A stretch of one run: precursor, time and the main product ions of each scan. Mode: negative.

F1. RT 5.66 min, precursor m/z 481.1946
picco 481.1894: 15 | picco 463.1786: 15 | picco 361.1468: 26 | picco 344.1443: 4 | picco 343.1363: 19 | picco 317.0756: 7 | picco 299.0857: 11 | picco 299.0760: 7 | picco 288.0786: 4 | picco 283.1063: 11 | picco 265.0958: 7 | picco 261.0891: 19 | picco 260.1001: 28 | picco 260.0820: 4 | picco 246.0215: 4 | picco 241.0876: 7 | picco 217.1034: 11 | picco 199.0838: 4 | picco 199.0739: 4 | picco 197.0588: 4 | picco 196.0738: 7 | picco 196.0580: 4 | picco 193.0710: 4 | picco 179.0493: 11 | picco 175.0762: 4 | picco 164.0679: 100 | picco 153.0588: 4 | picco 152.0383: 4 | picco 141.0618: 4 | picco 137.0405: 4 | picco 137.0307: 4 | picco 130.0619: 11 | picco 113.0378: 11 | picco 113.0288: 4 | picco 96.0058: 15 | picco 88.0388: 7

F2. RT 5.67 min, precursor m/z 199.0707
picco 88.0401: 100

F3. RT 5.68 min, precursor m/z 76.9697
picco 76.9729: 67 | picco 59.9666: 100

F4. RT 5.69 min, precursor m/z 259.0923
picco 140.0307: 3 | picco 118.0505: 91 | picco 74.0245: 100

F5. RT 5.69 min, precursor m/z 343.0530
picco 235.0583: 1 | picco 235.0023: 1 | picco 216.9895: 1 | picco 193.0007: 3 | picco 190.9992: 3 | picco 187.0448: 3 | picco 184.9904: 1 | picco 179.0606: 1 | picco 172.9871: 3 | picco 171.1513: 1 | picco 171.0024: 1 | picco 167.0347: 1 | picco 162.9898: 1 | picco 160.9940: 1 | picco 158.0409: 3 | picco 157.0303: 3 | picco 149.0283: 1 | picco 144.9669: 1 | picco 140.0323: 4 | picco 138.9901: 3 | picco 134.0696: 1 | picco 127.0191: 1 | picco 125.0253: 3 | picco 120.9768: 4 | picco 120.0497: 1 | picco 118.9806: 1 | picco 118.0490: 100 | picco 115.0229: 1 | picco 113.0229: 3 | picco 96.0485: 1 | picco 89.0264: 3 | picco 85.0338: 3 | picco 85.0273: 3 | picco 74.0245: 68 | picco 59.0064: 1 | picco 43.0011: 1

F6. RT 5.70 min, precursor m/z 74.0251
picco 74.0209: 100

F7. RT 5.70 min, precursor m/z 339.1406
picco 249.0835: 5 | picco 185.0497: 5 | picco 180.0680: 5 | picco 180.0322: 10 | picco 165.0594: 5 | picco 118.0551: 100 | picco 116.0560: 5 | picco 116.0470: 10 | picco 74.0270: 82 | picco 59.0139: 15

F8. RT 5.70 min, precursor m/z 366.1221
picco 286.0765: 7 | picco 276.0930: 13 | picco 276.0790: 21 | picco 247.0607: 100 | picco 216.0674: 45 | picco 196.0718: 3 | picco 187.0467: 7 | picco 187.0237: 3 | picco 186.0488: 7 | picco 185.0592: 3 | picco 175.0372: 13 | picco 172.0385: 7 | picco 169.0365: 7 | picco 167.0348: 3 | picco 157.0322: 21 | picco 144.0464: 85 | picco 140.0324: 3 | picco 130.0635: 7 | picco 127.0160: 7 | picco 118.0521: 34 | picco 115.0214: 28 | picco 113.0289: 13 | picco 113.0199: 10 | picco 109.0285: 3 | picco 108.0024: 3 | picco 101.0263: 27 | picco 100.0190: 17 | picco 89.0251: 7 | picco 88.0349: 3 | picco 85.0274: 10 | picco 85.0092: 7 | picco 83.0194: 3 | picco 74.0270: 3 | picco 74.0221: 17 | picco 59.0161: 7 | picco 42.9983: 3

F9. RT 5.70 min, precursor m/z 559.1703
picco 559.1671: 100 | picco 515.3029: 3 | picco 487.1474: 3 | picco 469.1340: 10 | picco 409.1358: 3 | picco 409.1131: 7 | picco 337.0959: 3 | picco 337.0804: 3 | picco 319.0730: 3 | picco 265.0684: 7 | picco 259.0746: 3 | picco 247.0607: 3 | picco 229.0480: 3 | picco 203.0508: 3 | picco 187.0314: 3 | picco 175.0688: 7 | picco 175.0502: 3 | picco 175.0428: 13 | picco 157.0251: 7 | picco 149.0506: 7 | picco 143.0363: 3 | picco 143.0279: 3 | picco 113.0319: 3 | picco 113.0229: 7 | picco 101.0277: 3

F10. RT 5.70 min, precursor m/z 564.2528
picco 564.2457: 39 | picco 559.1571: 16 | picco 521.2432: 4 | picco 521.2208: 4 | picco 520.2268: 66 | picco 502.2074: 4 | picco 477.2062: 4 | picco 476.2367: 4 | picco 476.2030: 32 | picco 469.1370: 4 | picco 458.1814: 4 | picco 432.1629: 16 | picco 422.1180: 8 | picco 400.1279: 8 | picco 388.1414: 16 | picco 388.1220: 4 | picco 378.0919: 4 | picco 344.1392: 4 | picco 344.1262: 8 | picco 341.0806: 4 | picco 337.0908: 4 | picco 323.0257: 4 | picco 271.0914: 4 | picco 269.0847: 4 | picco 260.0957: 37 | picco 259.0927: 100 | picco 247.0651: 4 | picco 215.0751: 4 | picco 200.0624: 16 | picco 118.0490: 16 | picco 113.0259: 4 | picco 74.0209: 4

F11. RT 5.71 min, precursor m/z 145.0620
picco 56.9957: 100

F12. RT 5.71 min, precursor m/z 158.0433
picco 118.0475: 25 | picco 74.0246: 100 | picco 61.9876: 75 | picco 60.0199: 50 | picco 59.0107: 50

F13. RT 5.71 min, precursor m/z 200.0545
picco 118.0490: 26 | picco 74.0246: 100 | picco 59.0139: 4

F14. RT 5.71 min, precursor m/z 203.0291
picco 119.0527: 1 | picco 118.0475: 8 | picco 101.9861: 1 | picco 97.0440: 2 | picco 75.0277: 1 | picco 74.0246: 27 | picco 61.9887: 100

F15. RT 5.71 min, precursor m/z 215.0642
picco 145.0499: 5 | picco 119.0542: 11 | picco 118.0475: 16 | picco 114.0170: 5 | picco 88.0441: 22 | picco 86.0228: 5 | picco 75.0277: 5 | picco 74.0233: 48 | picco 73.9992: 11 | picco 72.9969: 5 | picco 72.9945: 11 | picco 61.9898: 100 | picco 41.9990: 5

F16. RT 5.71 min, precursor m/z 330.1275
picco 245.1056: 5 | picco 189.0893: 36 | picco 186.0085: 10 | picco 179.0418: 5 | picco 145.0634: 100 | picco 135.0526: 5 | picco 127.0477: 5 | picco 118.0490: 14 | picco 116.0485: 10 | picco 101.0701: 24 | picco 97.0385: 5 | picco 88.0415: 14 | picco 74.0221: 24 | picco 58.0304: 5

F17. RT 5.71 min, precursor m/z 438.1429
picco 350.0239: 7 | picco 319.0830: 7 | picco 281.0555: 7 | picco 271.0938: 7 | picco 259.0859: 14 | picco 248.9926: 7 | picco 237.0380: 7 | picco 215.0565: 7 | picco 144.0514: 7 | picco 130.0443: 7 | picco 118.0475: 100 | picco 96.0072: 7 | picco 89.0251: 14 | picco 88.0375: 7 | picco 74.0270: 28

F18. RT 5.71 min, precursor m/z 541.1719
picco 400.1391: 2 | picco 260.1002: 3 | picco 259.0882: 100 | picco 258.2859: 2 | picco 215.0627: 4 | picco 171.0429: 2 | picco 118.0506: 40 | picco 74.0246: 3

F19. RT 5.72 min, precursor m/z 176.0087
picco 118.0522: 17 | picco 118.0461: 33 | picco 75.0059: 33 | picco 74.0294: 100

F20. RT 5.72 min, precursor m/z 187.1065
picco 187.1026: 50 | picco 145.1024: 100 | picco 125.1024: 100 | picco 118.0522: 50 | picco 115.0215: 50 | picco 74.0234: 50

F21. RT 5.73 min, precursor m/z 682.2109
picco 563.1418: 1 | picco 541.1891: 2 | picco 541.1629: 3 | picco 541.1433: 2 | picco 400.1310: 14 | picco 260.0913: 3 | picco 259.0906: 100 | picco 258.2793: 2 | picco 215.0587: 1 | picco 118.0522: 11

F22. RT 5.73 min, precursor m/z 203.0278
picco 140.9952: 2 | picco 119.0497: 1 | picco 118.0506: 3 | picco 101.9876: 2 | picco 101.9791: 1 | picco 97.0537: 1 | picco 75.0253: 1 | picco 74.0234: 16 | picco 73.0498: 1 | picco 61.9899: 100 | picco 45.9955: 2

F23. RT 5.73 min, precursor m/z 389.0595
picco 343.0689: 71 | picco 291.0653: 43 | picco 242.0553: 57 | picco 221.1032: 29 | picco 210.0419: 14 | picco 210.0296: 29 | picco 208.0691: 14 | picco 205.0963: 14 | picco 204.0693: 14 | picco 187.0219: 29 | picco 186.0106: 14 | picco 182.0553: 100 | picco 176.0855: 14 | picco 169.0604: 43 | picco 167.0367: 14 | picco 167.0276: 29 | picco 164.0411: 29 | picco 153.0502: 29 | picco 145.0601: 29 | picco 138.0706: 14 | picco 129.0017: 14 | picco 125.0726: 29 | picco 118.0491: 29 | picco 112.0094: 14 | picco 111.0553: 14 | picco 110.0477: 14 | picco 100.0064: 43 | picco 99.0140: 29 | picco 99.0056: 43 | picco 97.0427: 14 | picco 88.0428: 14 | picco 82.0378: 14 | picco 74.0210: 14 | picco 59.0097: 14 | picco 57.9769: 14 | picco 57.9716: 29

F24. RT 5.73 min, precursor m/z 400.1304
picco 259.0906: 36 | picco 215.0608: 5 | picco 118.0506: 100 | picco 74.0246: 10

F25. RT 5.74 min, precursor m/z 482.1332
picco 473.2061: 4 | picco 429.1713: 9 | picco 411.1650: 2 | picco 314.1428: 20 | picco 296.1335: 3 | picco 281.0769: 3 | picco 260.0890: 2 | picco 259.0906: 100 | picco 215.0670: 5 | picco 200.0566: 5 | picco 186.1006: 2 | picco 131.0494: 2 | picco 118.0506: 73 | picco 113.0334: 2 | picco 74.0246: 5

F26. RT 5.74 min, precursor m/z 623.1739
picco 596.1530: 3 | picco 595.1448: 16 | picco 482.1396: 2 | picco 460.0755: 3 | picco 422.1125: 2 | picco 422.0490: 2 | picco 400.1310: 7 | picco 341.0938: 3 | picco 328.0584: 4 | picco 328.0304: 3 | picco 260.0936: 3 | picco 259.0884: 100 | picco 258.2793: 2 | picco 211.0123: 2 | picco 200.0566: 6 | picco 134.0470: 9 | picco 118.0522: 9

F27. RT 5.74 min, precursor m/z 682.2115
picco 595.1448: 2 | picco 563.1351: 1 | picco 541.1695: 2 | picco 401.1266: 2 | picco 400.1281: 18 | picco 260.0981: 3 | picco 259.0906: 100 | picco 258.2861: 2 | picco 118.0491: 5 | picco 74.0234: 1

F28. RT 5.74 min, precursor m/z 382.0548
picco 241.0137: 100 | picco 120.9739: 13 | picco 120.9646: 13 | picco 118.0507: 26 | picco 78.9619: 38

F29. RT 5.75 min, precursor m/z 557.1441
picco 513.2354: 4 | picco 416.0776: 7 | picco 406.2027: 4 | picco 406.1743: 14 | picco 275.0716: 4 | picco 275.0507: 11 | picco 260.0937: 7 | picco 259.0952: 100 | picco 215.0629: 7 | picco 185.0938: 4 | picco 118.0522: 32 | picco 74.0222: 7

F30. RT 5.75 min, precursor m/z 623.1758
picco 596.1395: 2 | picco 596.1224: 2 | picco 595.1347: 27 | picco 595.0765: 2 | picco 572.1038: 2 | picco 482.1306: 2 | picco 460.0847: 4 | picco 422.1126: 2 | picco 400.1339: 4 | picco 346.0451: 2 | picco 341.0861: 2 | picco 328.0356: 5 | picco 260.0937: 2 | picco 259.0907: 100 | picco 200.0507: 3 | picco 134.0470: 14 | picco 118.0583: 2 | picco 118.0492: 4

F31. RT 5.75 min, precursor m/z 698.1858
picco 596.1326: 2 | picco 595.1416: 11 | picco 541.1795: 5 | picco 460.0726: 2 | picco 400.1227: 7 | picco 341.1017: 5 | picco 328.0585: 5 | picco 260.0869: 5 | picco 259.0907: 100 | picco 258.2816: 2 | picco 200.0567: 5 | picco 118.0507: 7

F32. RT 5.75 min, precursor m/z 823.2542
picco 823.2556: 4 | picco 704.2098: 2 | picco 704.1763: 2 | picco 682.2202: 6 | picco 682.1982: 4 | picco 667.1286: 4 | picco 596.1361: 2 | picco 595.1690: 2 | picco 595.1347: 2 | picco 541.1631: 27 | picco 416.1808: 2 | picco 400.1283: 9 | picco 400.1115: 4 | picco 260.0914: 4 | picco 259.0885: 100 | picco 258.2794: 2 | picco 118.0461: 2

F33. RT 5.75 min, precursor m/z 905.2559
picco 905.2547: 15 | picco 861.1029: 4 | picco 846.2167: 7 | picco 845.2523: 7 | picco 845.2196: 11 | picco 845.1624: 4 | picco 823.2637: 4 | picco 823.2435: 7 | picco 801.2108: 4 | picco 786.1642: 4 | picco 764.2212: 7 | picco 749.1585: 4 | picco 704.1986: 7 | picco 683.2078: 4 | picco 682.2165: 15 | picco 682.1982: 39 | picco 682.0991: 4 | picco 623.1754: 35 | picco 563.1287: 4 | picco 541.1827: 24 | picco 541.1370: 4 | picco 482.1213: 4 | picco 401.1408: 4 | picco 400.1339: 42 | picco 341.0939: 15 | picco 260.0937: 7 | picco 259.0952: 100 | picco 215.0732: 4

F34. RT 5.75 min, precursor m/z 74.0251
picco 74.0234: 100

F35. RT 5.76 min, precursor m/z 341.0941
picco 259.1021: 2 | picco 259.0907: 6 | picco 215.0670: 3 | picco 140.0342: 2 | picco 120.9692: 2 | picco 118.0522: 100 | picco 96.9666: 2 | picco 78.9594: 2 | picco 74.0234: 18

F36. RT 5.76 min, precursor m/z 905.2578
picco 905.2631: 16 | picco 846.2330: 5 | picco 846.1390: 11 | picco 845.2114: 11 | picco 823.2596: 5 | picco 786.1879: 5 | picco 764.2018: 11 | picco 682.2496: 11 | picco 682.1982: 27 | picco 623.2034: 5 | picco 623.1824: 27 | picco 573.1158: 11 | picco 572.1105: 59 | picco 570.3239: 5 | picco 563.1387: 5 | picco 542.1573: 5 | picco 541.1795: 5 | picco 541.1566: 11 | picco 529.1137: 5 | picco 482.1306: 16 | picco 437.0876: 5 | picco 437.0582: 16 | picco 400.1367: 27 | picco 341.0835: 5 | picco 328.0432: 27 | picco 323.0185: 5 | picco 259.0907: 100 | picco 211.0063: 5 | picco 200.0587: 5 | picco 192.9873: 11 | picco 134.0487: 27

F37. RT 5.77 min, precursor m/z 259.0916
picco 140.0325: 3 | picco 118.0491: 81 | picco 74.0246: 100

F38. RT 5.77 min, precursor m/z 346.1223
picco 205.0843: 60 | picco 175.0634: 20 | picco 164.0699: 20 | picco 161.0548: 80 | picco 147.0419: 80 | picco 131.0446: 100 | picco 128.0380: 80 | picco 127.0494: 60 | picco 118.0507: 60 | picco 113.0275: 40 | picco 107.0597: 20 | picco 104.0326: 20 | picco 89.0265: 20 | picco 85.0197: 20 | picco 74.0270: 20

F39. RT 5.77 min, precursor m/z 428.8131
picco 369.1944: 25 | picco 145.0923: 25 | picco 118.0522: 100 | picco 117.0178: 25 | picco 113.0320: 50 | picco 74.0222: 25 | picco 59.0097: 25

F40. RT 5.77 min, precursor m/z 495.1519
picco 394.1833: 12 | picco 376.1031: 24 | picco 376.0731: 12 | picco 354.1029: 100 | picco 286.1076: 24 | picco 259.0771: 12 | picco 256.1048: 12 | picco 256.0891: 49 | picco 225.0508: 12 | picco 214.0831: 24 | picco 118.0552: 24 | picco 74.0222: 12

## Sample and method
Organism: Homo sapiens
MS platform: ABI Sciex 6600 TripleTOF
Strain: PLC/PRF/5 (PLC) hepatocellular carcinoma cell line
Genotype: circLARP2 knockout
Material: Cultured cells
Sample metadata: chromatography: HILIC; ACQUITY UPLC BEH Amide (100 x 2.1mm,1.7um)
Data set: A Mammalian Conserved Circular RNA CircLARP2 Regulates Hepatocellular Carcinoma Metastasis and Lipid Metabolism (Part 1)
